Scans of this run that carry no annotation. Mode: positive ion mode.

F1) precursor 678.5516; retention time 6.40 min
177.1161 47
247.2048 74
265.1634 53
337.1046 442
338.1058 192
365.1345 999
366.1389 247
379.1461 75
661.4594 86
662.4556 113

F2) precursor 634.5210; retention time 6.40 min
133.0889 114
161.1421 136
221.1359 125
337.1046 999
338.1064 221
339.1536 125
391.2428 121
617.4244 514
618.4288 189
619.4297 114

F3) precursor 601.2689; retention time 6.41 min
133.0858 167
141.1126 164
169.1953 128
221.1358 125
233.0856 170
261.1068 170
276.1463 189
365.1350 999
366.1346 323
583.4312 131

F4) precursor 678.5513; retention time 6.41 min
133.0849 55
247.2058 48
337.1044 560
338.1042 69
339.1079 52
365.1349 999
366.1396 258
379.1506 49
661.4566 234
662.4540 59

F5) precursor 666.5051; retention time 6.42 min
86.0994 94
125.0009 100
184.0732 999
221.1387 110
265.1633 97
339.1513 116
659.9526 266
663.4576 175
663.9346 106
664.4564 97

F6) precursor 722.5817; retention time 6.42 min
133.0815 148
184.0715 178
365.1338 538
366.1468 292
379.1518 999
380.1558 220
381.1084 148
407.2635 148
703.4839 178
705.4862 140

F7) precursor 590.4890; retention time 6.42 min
133.0825 184
177.1117 272
221.1396 124
247.1978 127
335.2646 194
380.1491 194
447.2563 311
573.3984 999
574.4001 501
588.3779 127

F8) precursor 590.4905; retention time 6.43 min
133.0848 236
177.1115 136
247.2068 185
253.1405 102
291.2318 151
335.2599 121
336.2529 96
447.2574 134
573.3992 999
574.4044 294

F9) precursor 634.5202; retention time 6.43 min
133.0837 304
177.1121 290
221.1379 420
253.1416 149
309.1953 140
335.2718 140
337.1053 397
617.4233 999
618.4296 406
619.4363 238

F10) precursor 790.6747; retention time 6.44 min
133.0854 247
221.9526 257
225.1601 278
265.1547 247
272.0713 278
315.9284 257
518.2412 288
773.5671 381
773.6629 299
788.5711 999

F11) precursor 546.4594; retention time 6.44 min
133.0854 238
177.1151 199
245.1405 175
291.2325 325
337.1023 466
403.2310 727
404.2392 233
529.3718 999
530.3799 587
531.3732 218

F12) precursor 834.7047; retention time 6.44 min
109.0990 258
133.0829 398
139.0732 258
359.2151 312
550.2867 269
710.6846 269
803.3289 258
818.6124 312
832.5172 387
832.5943 999

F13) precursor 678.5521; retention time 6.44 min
221.1378 40
337.1053 505
338.1075 125
365.1359 999
366.1388 186
367.1398 74
661.4521 44

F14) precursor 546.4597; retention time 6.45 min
133.0859 100
177.1121 86
221.1372 151
291.2318 108
335.2566 126
337.1048 233
403.2324 417
529.3723 999
530.3779 332
531.3798 96

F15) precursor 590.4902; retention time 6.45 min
133.0853 313
177.1127 243
188.1040 182
210.1166 173
254.1383 219
291.2341 210
335.2556 163
573.4000 999
574.4106 439
575.4022 173

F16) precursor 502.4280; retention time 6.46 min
121.0651 113
133.0849 191
177.1125 214
291.2339 179
359.2055 999
360.2105 349
441.3224 130
485.3479 973
486.3513 344
487.3540 193

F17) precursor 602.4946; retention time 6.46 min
133.0846 273
233.0789 923
261.1085 634
365.1372 934
366.1390 277
381.0932 999
382.0981 209
593.9180 285
600.3817 266
600.8716 220

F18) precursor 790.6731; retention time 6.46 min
131.0692 176
292.0899 163
369.2586 157
371.2288 163
517.9062 183
771.5605 163
773.5577 712
774.5751 287
775.5595 255
788.5712 999

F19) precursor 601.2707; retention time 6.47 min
105.0329 247
133.0844 385
177.1132 214
221.1370 193
254.1427 193
365.1360 999
502.8149 193
593.9126 407
594.4206 232
596.3874 283

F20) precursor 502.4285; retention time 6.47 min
133.0851 284
177.1131 237
221.1367 141
359.2057 703
360.2081 184
407.3370 941
408.3382 170
424.3617 249
485.3471 999
486.3482 305

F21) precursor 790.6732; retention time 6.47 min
228.8956 378
327.1868 338
409.4893 459
422.2156 365
423.2539 378
546.7849 378
759.4609 338
771.5513 472
773.5543 594
788.5770 999

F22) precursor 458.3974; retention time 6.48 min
133.0855 157
209.1211 99
221.1370 92
291.2274 80
315.1801 999
316.1832 112
336.2502 86
416.0511 84
441.3204 357
442.3242 170

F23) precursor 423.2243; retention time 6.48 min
121.1016 333
133.0821 666
177.1134 759
239.1508 826
301.1415 346
351.1888 346
407.3339 999
408.3333 373
420.2769 786
421.2876 640

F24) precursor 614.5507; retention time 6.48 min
133.0860 360
134.0909 235
221.1357 295
319.2234 398
415.2539 409
582.8643 246
595.4428 300
597.4566 999
598.4589 437
612.4680 611

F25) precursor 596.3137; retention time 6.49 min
105.0332 478
149.0593 603
163.0751 999
164.0772 123
193.0848 359
194.0886 91
221.1184 205
341.1020 440
342.1043 104
369.1343 114

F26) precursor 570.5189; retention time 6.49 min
133.0848 277
177.1134 148
221.1375 140
239.1526 135
271.2643 154
371.2261 423
551.4184 242
553.4295 999
554.4359 361
568.4453 250

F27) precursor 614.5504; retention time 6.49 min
133.0848 266
177.1116 113
221.1378 119
266.1680 122
415.2516 170
595.4448 133
596.4422 144
597.4580 999
598.4598 359
612.4691 472

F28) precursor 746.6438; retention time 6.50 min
97.1005 184
133.0856 184
177.1104 248
271.2608 154
397.2410 144
483.3671 447
484.3718 333
729.5321 999
730.5370 179
744.5504 577

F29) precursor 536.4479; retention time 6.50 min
127.1483 136
133.0851 189
283.2252 143
527.8782 999
528.3784 660
528.8854 149
530.3504 428
530.8542 153
533.3587 139
534.3818 139

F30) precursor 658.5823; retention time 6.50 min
121.0645 271
133.0854 348
221.1313 271
315.2890 232
365.1492 399
459.2787 342
639.4642 342
641.4841 999
642.4879 393
656.4948 857

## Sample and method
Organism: Homo sapiens
Mass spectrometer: maXis
Preparation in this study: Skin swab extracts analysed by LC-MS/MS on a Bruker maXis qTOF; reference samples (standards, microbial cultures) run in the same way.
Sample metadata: material: skin swab
Dataset: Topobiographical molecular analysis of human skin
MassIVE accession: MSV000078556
